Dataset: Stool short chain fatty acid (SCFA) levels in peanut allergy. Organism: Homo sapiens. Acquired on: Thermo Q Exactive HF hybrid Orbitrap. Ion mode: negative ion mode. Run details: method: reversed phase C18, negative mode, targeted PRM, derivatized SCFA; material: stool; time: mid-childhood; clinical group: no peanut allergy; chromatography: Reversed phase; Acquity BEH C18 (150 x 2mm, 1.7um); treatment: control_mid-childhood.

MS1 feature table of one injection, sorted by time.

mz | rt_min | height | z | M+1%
152.9246 | 9.45 | 6.8e3 | - | -
212.0198 | 9.45 | 6.6e3 | - | -
273.9236 | 9.45 | 6.5e3 | - | -
182.9880 | 9.45 | 5.9e3 | - | -
239.0150 | 9.45 | 5.6e3 | - | -
415.1380 | 9.46 | 3.0e4 | 1 | 20
368.0869 | 9.46 | 2.1e4 | 1 | 24
297.9011 | 9.46 | 1.8e4 | - | -
336.0763 | 9.46 | 1.0e4 | - | -
292.9093 | 9.46 | 9.3e3 | - | -
194.0567 | 9.46 | 7.3e3 | - | -
191.9314 | 9.46 | 5.9e3 | - | -
284.9323 | 9.46 | 5.0e3 | - | -
339.8850 | 9.46 | 8.4e3 | - | -
242.8762 | 9.46 | 6.9e3 | - | -
173.1177 | 9.47 | 8.8e3 | - | -
187.1335 | 9.47 | 5.2e3 | - | -
340.0091 | 9.47 | 1.8e4 | - | -
475.1782 | 9.47 | 6.0e3 | - | -
321.9043 | 9.48 | 1.3e4 | - | -
413.8898 | 9.48 | 1.4e4 | - | -
473.1741 | 9.51 | 3.6e4 | - | -
337.1003 | 9.51 | 3.4e4 | - | -
369.0813 | 9.51 | 3.3e4 | - | -
152.0457 | 9.51 | 3.3e4 | - | -
208.9343 | 9.51 | 2.9e4 | - | -
278.0939 | 9.51 | 3.4e4 | - | -
174.9143 | 9.51 | 3.2e4 | - | -
331.0199 | 9.51 | 3.0e4 | - | -
323.1556 | 9.51 | 2.4e4 | - | -
346.0425 | 9.52 | 3.4e4 | - | -
394.8917 | 9.52 | 2.8e4 | - | -
174.9969 | 9.53 | 2.2e4 | - | -
350.0972 | 9.55 | 1.8e4 | - | -
282.1098 | 9.55 | 3.4e4 | - | -
304.0918 | 9.55 | 2.2e4 | - | -
172.9366 | 9.55 | 2.0e4 | - | -
176.8167 | 9.56 | 1.6e4 | - | -
365.9853 | 9.56 | 1.1e4 | - | -
429.1535 | 9.57 | 1.7e4 | - | -
340.0092 | 9.57 | 1.5e4 | - | -
337.1796 | 9.57 | 1.4e4 | - | -
281.1375 | 9.57 | 1.4e4 | - | -
300.1033 | 9.57 | 9.3e3 | - | -
339.9093 | 9.57 | 6.7e3 | - | -
178.8148 | 9.57 | 1.7e4 | - | -
212.0198 | 9.57 | 7.8e3 | - | -
152.9246 | 9.57 | 7.8e3 | - | -
196.9465 | 9.57 | 7.6e3 | - | -
182.9454 | 9.57 | 6.8e3 | - | -
489.8717 | 9.57 | 6.3e3 | - | -
204.9366 | 9.57 | 6.1e3 | - | -
330.2371 | 9.58 | 1.2e4 | - | -
225.1495 | 9.58 | 1.0e4 | - | -
332.9952 | 9.58 | 9.4e3 | - | -
162.8927 | 9.58 | 6.1e3 | - | -
329.1268 | 9.58 | 1.5e4 | - | -
235.8618 | 9.58 | 1.3e4 | - | -
180.9295 | 9.58 | 1.1e4 | - | -
199.8980 | 9.58 | 7.3e3 | - | -
249.9194 | 9.58 | 6.9e3 | - | -
172.9819 | 9.58 | 5.5e3 | - | -
227.1288 | 9.59 | 1.3e4 | - | -
199.8975 | 9.59 | 6.9e3 | - | -
239.0582 | 9.60 | 2.1e4 | - | -
469.2272 | 9.60 | 1.7e4 | 1 | 34
308.1566 | 9.60 | 1.2e4 | - | -
389.8922 | 9.60 | 6.7e3 | - | -
347.0116 | 9.60 | 6.4e3 | - | -
202.9606 | 9.60 | 6.3e3 | - | -
249.9051 | 9.60 | 5.5e3 | - | -
294.0736 | 9.60 | 1.4e4 | - | -
174.0015 | 9.60 | 6.0e3 | - | -
174.9149 | 9.61 | 2.0e4 | - | -
236.0678 | 9.61 | 1.0e4 | - | -
166.0139 | 9.61 | 5.5e3 | - | -
262.0837 | 9.61 | 1.1e4 | - | -
333.8951 | 9.61 | 7.1e3 | - | -
239.0568 | 9.62 | 1.5e4 | - | -
471.2197 | 9.62 | 8.4e3 | - | -
240.9109 | 9.62 | 9.3e3 | - | -
363.8892 | 9.62 | 5.5e3 | - | -
171.9801 | 9.63 | 8.6e3 | - | -
225.9156 | 9.63 | 5.8e3 | - | -
222.8858 | 9.63 | 5.5e3 | - | -
252.9240 | 9.63 | 3.1e4 | - | -
215.0097 | 9.63 | 1.9e4 | - | -
174.9965 | 9.63 | 1.9e4 | - | -
151.0392 | 9.63 | 1.3e4 | - | -
235.9903 | 9.63 | 1.2e4 | - | -
181.0156 | 9.63 | 8.4e3 | - | -
261.0995 | 9.63 | 7.2e3 | - | -
254.9212 | 9.63 | 7.1e3 | - | -
218.9702 | 9.63 | 5.8e3 | - | -
342.8252 | 9.63 | 5.5e3 | - | -
307.1053 | 9.63 | 5.5e3 | - | -
318.0622 | 9.64 | 8.7e3 | - | -
227.9667 | 9.64 | 5.5e3 | - | -
211.0973 | 9.64 | 5.1e3 | - | -
196.9463 | 9.65 | 7.0e3 | - | -
232.9981 | 9.65 | 5.6e3 | - | -
416.8474 | 9.65 | 5.1e3 | - | -
209.9211 | 9.65 | 7.7e3 | - | -
269.9065 | 9.65 | 6.6e3 | - | -
187.1335 | 9.65 | 6.6e3 | - | -
278.0785 | 9.65 | 6.5e3 | - | -
311.8523 | 9.65 | 5.2e3 | - | -
230.9000 | 9.65 | 5.2e3 | - | -
468.8974 | 9.65 | 5.1e3 | - | -
174.9141 | 9.66 | 2.1e4 | - | -
193.9263 | 9.66 | 6.1e3 | - | -
453.9272 | 9.66 | 5.5e3 | - | -
311.8339 | 9.66 | 5.2e3 | - | -
366.9312 | 9.66 | 5.2e3 | - | -
266.1516 | 9.66 | 1.1e4 | - | -
433.8374 | 9.66 | 5.1e3 | - | -
388.1521 | 9.66 | 5.1e3 | - | -
280.9385 | 9.66 | 5.0e3 | - | -
259.0685 | 9.67 | 5.6e3 | - | -
271.9022 | 9.67 | 5.0e3 | - | -
216.8535 | 9.67 | 5.8e3 | - | -
360.9749 | 9.67 | 5.3e3 | - | -
411.8554 | 9.67 | 5.2e3 | - | -
190.9468 | 9.68 | 1.9e4 | - | -
199.8992 | 9.68 | 7.1e3 | - | -
232.9981 | 9.68 | 5.6e3 | - | -
443.1519 | 9.68 | 5.3e3 | - | -
157.0862 | 9.68 | 5.6e3 | - | -
235.8629 | 9.69 | 1.0e4 | - | -
239.1900 | 9.69 | 6.7e3 | - | -
440.1332 | 9.69 | 2.1e4 | - | -
174.9972 | 9.69 | 1.9e4 | - | -
381.0887 | 9.69 | 9.3e3 | - | -
183.9126 | 9.69 | 5.2e3 | - | -
309.0998 | 9.70 | 1.9e4 | - | -
438.2797 | 9.70 | 1.6e4 | - | -
315.0741 | 9.70 | 1.2e4 | - | -
476.1099 | 9.70 | 6.3e3 | - | -
471.1276 | 9.70 | 6.2e3 | - | -
210.9294 | 9.70 | 5.8e3 | - | -
301.9347 | 9.70 | 5.5e3 | - | -
339.9121 | 9.71 | 7.7e3 | - | -
323.9008 | 9.71 | 5.4e3 | - | -
334.9118 | 9.71 | 6.7e3 | - | -
397.8265 | 9.71 | 5.3e3 | - | -
309.8704 | 9.71 | 5.3e3 | - | -
173.9440 | 9.72 | 5.3e3 | - | -
256.9374 | 9.72 | 5.0e3 | - | -
154.9179 | 9.73 | 5.5e3 | - | -
471.2430 | 9.74 | 2.1e4 | 1 | 33
222.0884 | 9.74 | 1.8e4 | - | -
429.1535 | 9.74 | 1.2e4 | - | -
431.2294 | 9.74 | 6.3e3 | - | -
301.9346 | 9.75 | 5.5e3 | - | -
215.0098 | 9.75 | 2.1e4 | - | -
345.0958 | 9.76 | 6.7e3 | - | -
273.9236 | 9.76 | 7.5e3 | - | -
159.1019 | 9.76 | 5.6e3 | - | -
174.9969 | 9.77 | 2.0e4 | - | -
333.1359 | 9.77 | 1.1e4 | - | -
255.0374 | 9.77 | 8.1e3 | - | -
322.1162 | 9.77 | 5.7e3 | - | -
186.9138 | 9.77 | 5.1e3 | - | -
360.1733 | 9.77 | 2.8e4 | 1 | 23
209.8336 | 9.77 | 5.1e3 | - | -
445.8323 | 9.78 | 5.0e3 | - | -
205.9356 | 9.78 | 3.6e4 | - | -
285.0481 | 9.78 | 8.1e3 | - | -
401.1227 | 9.78 | 6.0e3 | - | -
248.8872 | 9.78 | 5.5e3 | - | -
166.9259 | 9.78 | 5.1e3 | - | -
235.8601 | 9.79 | 8.6e3 | - | -
196.9466 | 9.79 | 8.3e3 | - | -
156.8946 | 9.79 | 5.3e3 | - | -
365.1409 | 9.80 | 1.9e4 | - | -
407.2810 | 9.80 | 1.6e4 | - | -
481.3178 | 9.80 | 5.4e3 | - | -
453.2867 | 9.80 | 3.2e4 | 1 | 29
235.8633 | 9.80 | 1.0e4 | - | -
180.9304 | 9.80 | 7.8e3 | - | -
324.8592 | 9.80 | 5.1e3 | - | -
174.9153 | 9.81 | 1.6e4 | - | -
355.1418 | 9.81 | 1.0e4 | - | -
475.2685 | 9.81 | 6.5e3 | - | -
298.1567 | 9.81 | 2.6e4 | - | -
299.1492 | 9.81 | 8.9e3 | - | -
298.1453 | 9.81 | 7.6e3 | - | -
411.8554 | 9.81 | 5.1e3 | - | -
229.1446 | 9.82 | 1.1e4 | - | -
386.8630 | 9.82 | 6.1e3 | - | -
243.0109 | 9.82 | 6.0e3 | - | -
174.9961 | 9.82 | 2.1e4 | - | -
355.8558 | 9.82 | 6.3e3 | - | -
388.1522 | 9.82 | 6.0e3 | - | -
235.9906 | 9.83 | 1.4e4 | - | -
181.0159 | 9.83 | 1.0e4 | - | -
214.8919 | 9.83 | 5.6e3 | - | -
278.1342 | 9.84 | 8.6e3 | - | -
390.1679 | 9.84 | 8.4e3 | - | -
324.1398 | 9.84 | 8.1e3 | - | -
345.8647 | 9.85 | 5.2e3 | - | -
410.8787 | 9.85 | 5.1e3 | - | -
250.0835 | 9.85 | 5.0e3 | - | -
462.8798 | 9.86 | 6.1e3 | - | -
275.1153 | 9.86 | 7.2e3 | - | -
261.9200 | 9.86 | 5.8e3 | - | -
363.8763 | 9.86 | 5.6e3 | - | -
256.8466 | 9.86 | 5.3e3 | - | -
290.9495 | 9.86 | 5.2e3 | - | -
269.0812 | 9.86 | 5.2e3 | - | -
215.0096 | 9.86 | 1.6e4 | - | -
321.1209 | 9.86 | 9.7e3 | - | -
468.8974 | 9.86 | 5.1e3 | - | -
327.1915 | 9.86 | 5.0e3 | - | -
482.9992 | 9.87 | 2.4e4 | 1 | 27
388.0250 | 9.87 | 1.2e4 | - | -
242.8754 | 9.87 | 8.7e3 | - | -
339.9103 | 9.87 | 6.6e3 | - | -
199.8980 | 9.87 | 6.6e3 | - | -
310.8626 | 9.87 | 5.2e3 | - | -
367.9878 | 9.87 | 2.6e4 | - | -
174.9144 | 9.87 | 2.1e4 | - | -
316.0942 | 9.87 | 2.0e4 | - | -
384.0820 | 9.87 | 1.9e4 | - | -
372.0141 | 9.87 | 1.4e4 | - | -
369.9858 | 9.87 | 1.4e4 | - | -
350.0151 | 9.87 | 1.0e4 | - | -
239.0149 | 9.87 | 5.6e3 | - | -
178.0252 | 9.87 | 5.3e3 | - | -
275.9064 | 9.87 | 5.2e3 | - | -
352.0131 | 9.88 | 1.1e4 | - | -
406.0640 | 9.88 | 1.1e4 | - | -
404.9827 | 9.88 | 9.5e3 | - | -
190.8880 | 9.88 | 5.6e3 | - | -
415.0116 | 9.88 | 1.5e4 | - | -
370.9748 | 9.88 | 9.1e3 | - | -
277.1846 | 9.88 | 8.7e3 | - | -
370.0142 | 9.88 | 8.4e3 | - | -
394.9538 | 9.88 | 6.6e3 | - | -
327.1641 | 9.88 | 5.9e3 | - | -
435.8947 | 9.88 | 5.3e3 | - | -
247.9626 | 9.88 | 5.2e3 | - | -
415.8672 | 9.88 | 5.0e3 | - | -
489.1695 | 9.89 | 7.0e3 | - | -
234.1581 | 9.89 | 5.8e3 | - | -
317.8926 | 9.89 | 5.8e3 | - | -
489.8303 | 9.89 | 5.7e3 | - | -
352.8727 | 9.89 | 6.3e3 | - | -
361.9855 | 9.89 | 5.3e3 | - | -
280.9385 | 9.90 | 5.6e3 | - | -
404.1371 | 9.90 | 8.0e3 | - | -
375.8444 | 9.90 | 5.1e3 | - | -
424.1355 | 9.91 | 8.2e3 | - | -
272.9445 | 9.91 | 5.5e3 | - | -
471.1641 | 9.91 | 1.3e4 | - | -
339.9109 | 9.91 | 7.0e3 | - | -
264.1186 | 9.92 | 1.3e4 | - | -
431.2294 | 9.92 | 7.2e3 | - | -
327.1143 | 9.92 | 6.7e3 | - | -
310.1242 | 9.93 | 8.9e3 | - | -
333.8953 | 9.93 | 6.9e3 | - | -
368.1482 | 9.93 | 5.2e3 | - | -
307.1053 | 9.94 | 5.7e3 | - | -
235.8615 | 9.95 | 1.3e4 | - | -
180.9292 | 9.95 | 9.7e3 | - | -
261.0995 | 9.96 | 7.6e3 | - | -
345.8646 | 9.96 | 5.3e3 | - | -
445.8322 | 9.96 | 5.2e3 | - | -
336.1763 | 9.96 | 2.7e4 | - | -
241.1446 | 9.96 | 5.1e3 | - | -
209.8336 | 9.96 | 5.4e3 | - | -
274.9605 | 9.96 | 5.2e3 | - | -
331.0801 | 9.97 | 1.0e4 | - | -
251.1266 | 9.98 | 1.7e4 | - | -
181.0166 | 9.98 | 8.0e3 | - | -
166.9259 | 9.98 | 6.0e3 | - | -
311.8523 | 9.98 | 5.3e3 | - | -
399.0013 | 9.99 | 6.9e3 | - | -
290.9495 | 9.99 | 5.7e3 | - | -
353.0931 | 9.99 | 6.7e3 | - | -
355.8619 | 9.99 | 5.2e3 | - | -
370.0833 | 10.00 | 8.4e3 | - | -
307.0876 | 10.00 | 9.4e3 | - | -
441.1536 | 10.00 | 6.7e3 | - | -
172.9820 | 10.01 | 6.0e3 | - | -
263.8897 | 10.02 | 5.2e3 | - | -
348.8596 | 10.02 | 5.1e3 | - | -
344.2295 | 10.02 | 1.9e4 | - | -
200.9329 | 10.02 | 5.6e3 | - | -
199.0021 | 10.02 | 5.5e3 | - | -
222.8858 | 10.03 | 5.4e3 | - | -
258.9364 | 10.04 | 8.2e3 | - | -
300.1609 | 10.04 | 2.4e4 | 1 | 19
208.0361 | 10.04 | 7.4e3 | - | -
346.1665 | 10.05 | 1.3e4 | 1 | 30
443.1693 | 10.05 | 1.2e4 | - | -
261.8927 | 10.05 | 6.9e3 | - | -
416.8475 | 10.05 | 5.6e3 | - | -
190.9484 | 10.05 | 2.2e4 | - | -
450.0943 | 10.05 | 1.3e4 | - | -
256.1020 | 10.05 | 9.3e3 | - | -
242.8750 | 10.05 | 9.2e3 | - | -
256.9394 | 10.05 | 8.5e3 | - | -
477.1132 | 10.05 | 7.7e3 | - | -
199.8991 | 10.06 | 8.0e3 | - | -
494.1051 | 10.07 | 7.0e3 | - | -
435.2608 | 10.07 | 5.3e3 | - | -
215.9300 | 10.07 | 2.2e4 | - | -
314.1151 | 10.07 | 6.9e3 | - | -
294.1101 | 10.07 | 5.1e3 | - | -
376.2016 | 10.08 | 1.0e4 | - | -
393.0808 | 10.08 | 7.0e3 | - | -
246.0732 | 10.08 | 6.3e3 | - | -
273.9237 | 10.08 | 5.7e3 | - | -
217.9280 | 10.08 | 2.1e4 | - | -
174.9968 | 10.08 | 2.0e4 | - | -
181.0159 | 10.08 | 9.1e3 | - | -
445.8321 | 10.08 | 5.1e3 | - | -
330.0849 | 10.08 | 3.0e4 | - | -
351.1243 | 10.08 | 1.6e4 | - | -
305.1187 | 10.09 | 2.1e4 | 1 | 23
460.1054 | 10.09 | 1.3e4 | - | -
235.9908 | 10.10 | 1.3e4 | - | -
227.0421 | 10.10 | 9.0e3 | - | -
355.1590 | 10.10 | 6.4e3 | - | -
262.8515 | 10.10 | 5.9e3 | - | -
364.8783 | 10.10 | 5.3e3 | - | -
165.0429 | 10.10 | 1.6e4 | - | -
342.8215 | 10.10 | 1.0e4 | - | -
389.8922 | 10.10 | 6.1e3 | - | -
415.8673 | 10.10 | 5.6e3 | - | -
207.9843 | 10.10 | 5.3e3 | - | -
205.9355 | 10.11 | 3.6e4 | - | -
338.1919 | 10.11 | 2.7e4 | 1 | 23
338.8261 | 10.11 | 1.3e4 | - | -
340.8241 | 10.11 | 2.5e4 | - | -
300.9195 | 10.11 | 5.1e3 | - | -
335.1730 | 10.12 | 2.7e4 | 1 | 19
264.0564 | 10.12 | 1.7e4 | - | -
174.9976 | 10.12 | 1.5e4 | - | -
169.0863 | 10.12 | 1.2e4 | - | -
235.9920 | 10.12 | 9.8e3 | - | -
181.0160 | 10.12 | 7.1e3 | - | -
433.8373 | 10.12 | 5.4e3 | - | -
435.8946 | 10.13 | 5.0e3 | - | -
174.9143 | 10.13 | 2.0e4 | - | -
414.1175 | 10.14 | 5.8e3 | - | -
405.2652 | 10.14 | 3.5e4 | 1 | 20
309.8704 | 10.14 | 5.0e3 | - | -
441.2422 | 10.14 | 5.0e3 | - | -
410.8609 | 10.14 | 5.0e3 | - | -
473.2528 | 10.15 | 1.7e4 | 1 | 24
308.0932 | 10.15 | 1.2e4 | - | -
341.1970 | 10.15 | 5.1e3 | - | -
316.8877 | 10.16 | 5.0e3 | - | -
317.1086 | 10.17 | 1.1e4 | - | -
352.8726 | 10.17 | 6.2e3 | - | -
301.0581 | 10.17 | 1.3e4 | - | -
466.8747 | 10.18 | 5.8e3 | - | -
239.1288 | 10.18 | 5.6e3 | - | -
165.0549 | 10.18 | 1.2e4 | - | -
242.8752 | 10.18 | 8.8e3 | - | -
205.9356 | 10.19 | 3.6e4 | - | -
256.1920 | 10.19 | 6.1e3 | - | -
322.1413 | 10.19 | 8.6e3 | - | -
394.9765 | 10.19 | 6.0e3 | - | -
164.8967 | 10.20 | 5.0e3 | - | -
411.8554 | 10.21 | 5.6e3 | - | -
243.0107 | 10.21 | 5.0e3 | - | -
159.1019 | 10.21 | 6.0e3 | - | -
269.0532 | 10.22 | 6.5e3 | - | -
339.9115 | 10.23 | 8.2e3 | - | -
205.9356 | 10.23 | 3.5e4 | - | -
205.0868 | 10.23 | 1.1e4 | - | -
406.1795 | 10.24 | 5.7e3 | - | -
161.0349 | 10.24 | 1.6e4 | - | -
207.9758 | 10.24 | 6.3e3 | - | -
480.2723 | 10.25 | 1.4e4 | - | -
374.1684 | 10.25 | 1.2e4 | - | -
420.1573 | 10.25 | 1.1e4 | - | -
401.1875 | 10.25 | 1.3e4 | - | -
427.1013 | 10.25 | 9.1e3 | - | -
443.1441 | 10.26 | 8.3e3 | - | -
449.2553 | 10.26 | 7.9e3 | - | -
339.9116 | 10.26 | 6.2e3 | - | -
403.1606 | 10.26 | 5.4e3 | - | -
398.1686 | 10.26 | 1.2e4 | - | -
371.1496 | 10.26 | 9.0e3 | - | -
244.1543 | 10.26 | 5.1e3 | - | -
235.8609 | 10.27 | 1.3e4 | - | -
180.9288 | 10.27 | 9.7e3 | - | -
327.1640 | 10.27 | 8.8e3 | - | -
174.9977 | 10.27 | 1.5e4 | - | -
366.9312 | 10.27 | 6.6e3 | - | -
217.9627 | 10.28 | 1.4e4 | - | -
264.1185 | 10.28 | 1.1e4 | - | -
310.1241 | 10.28 | 6.7e3 | - | -
345.8943 | 10.28 | 5.4e3 | - | -
222.8858 | 10.28 | 5.4e3 | - | -
311.8523 | 10.28 | 5.2e3 | - | -
